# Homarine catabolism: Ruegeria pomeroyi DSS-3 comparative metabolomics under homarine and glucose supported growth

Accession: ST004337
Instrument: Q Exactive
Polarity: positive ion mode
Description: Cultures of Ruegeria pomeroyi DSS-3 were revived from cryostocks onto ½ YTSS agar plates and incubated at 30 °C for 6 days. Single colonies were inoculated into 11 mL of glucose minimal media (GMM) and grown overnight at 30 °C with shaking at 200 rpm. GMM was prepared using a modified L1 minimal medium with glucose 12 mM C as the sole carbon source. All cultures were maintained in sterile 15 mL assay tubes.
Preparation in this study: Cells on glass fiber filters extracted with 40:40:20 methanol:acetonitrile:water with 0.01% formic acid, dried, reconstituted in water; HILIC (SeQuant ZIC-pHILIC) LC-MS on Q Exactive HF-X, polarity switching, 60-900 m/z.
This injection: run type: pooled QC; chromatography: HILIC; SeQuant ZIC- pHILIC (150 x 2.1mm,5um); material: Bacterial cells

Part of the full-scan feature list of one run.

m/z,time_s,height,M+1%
167.093,305,8.4e4,-
152.082,305,7.9e4,-
150.103,305,7.5e4,-
109.077,305,7.1e4,-
169.109,305,6.4e4,-
220.119,305,6.0e4,-
156.077,305,5.7e4,-
99.067,305,5.6e4,-
153.077,305,5.5e4,-
148.087,305,5.5e4,-
139.098,305,5.4e4,-
128.082,305,5.0e4,-
126.103,305,5.0e4,-
108.056,305,4.8e4,-
115.087,305,4.5e4,-
232.119,305,4.3e4,-
168.114,305,4.3e4,-
96.056,305,3.9e4,-
139.087,305,3.7e4,-
168.077,305,3.2e4,-
128.071,305,2.5e4,-
131.082,305,2.5e4,-
141.066,305,2.4e4,-
144.077,305,2.4e4,-
204.123,305,2.3e4,-
154.044,305,1.8e4,-
203.106,305,1.8e4,-
244.118,305,1.6e4,-
181.102,306,1.1e5,-
311.233,306,2.5e4,-
137.065,307,6.7e4,-
133.064,307,2.9e4,-
182.109,308,2.0e4,-
139.050,309,3.1e4,-
134.090,309,2.6e4,-
94.053,310,1.7e4,-
663.454,310,1.6e4,-
225.066,310,1.6e4,-
100.087,312,1.9e4,-
135.097,314,2.9e4,-
165.074,314,1.9e4,-
275.104,315,1.6e4,-
233.915,317,1.6e4,-
162.076,320,3.2e4,-
438.379,320,2.2e4,-
174.113,320,1.6e4,-
137.082,323,4.1e4,-
149.082,323,1.9e4,-
150.103,323,1.7e4,-
199.181,325,1.6e4,-
167.084,326,4.1e4,-
367.094,328,1.6e4,-
337.330,328,1.7e4,-
335.158,329,2.0e4,-
188.128,329,1.6e4,-
140.144,330,4.7e4,-
110.060,330,3.5e4,-
162.907,333,1.6e4,-
122.072,334,1.0e5,-
140.082,334,7.9e4,-
136.087,334,3.6e4,-
139.098,334,3.4e4,-
143.154,334,3.4e4,-
150.103,334,1.8e4,-
168.113,334,1.6e4,-
330.264,334,1.6e4,-
148.097,335,2.0e4,-
221.137,335,1.6e4,-
94.053,335,1.6e4,-
172.097,336,3.0e4,-
343.154,336,1.9e4,-
186.113,336,1.8e4,-
125.096,336,1.8e4,-
98.091,337,2.3e4,-
396.916,337,2.3e4,-
397.270,337,2.1e4,-
391.961,337,1.9e4,-
167.107,337,1.6e4,-
79.042,338,1.7e4,-
144.102,338,1.7e4,-
172.133,339,1.7e4,-
78.956,340,2.9e4,-
107.050,340,1.9e4,-
122.547,340,1.8e4,-
482.405,340,1.6e4,-
91.030,341,1.1e5,-
98.090,341,6.1e4,-
133.064,341,2.8e4,-
334.311,341,2.7e4,-
165.068,341,2.1e4,-
257.150,341,1.8e4,-
145.986,342,4.0e4,-
170.060,342,2.4e4,-
352.259,342,2.2e4,-
212.165,342,1.6e4,-
371.363,343,1.9e4,-
383.218,343,1.8e4,-
210.050,343,1.8e4,-
224.165,344,2.5e4,-
150.091,344,2.2e4,-
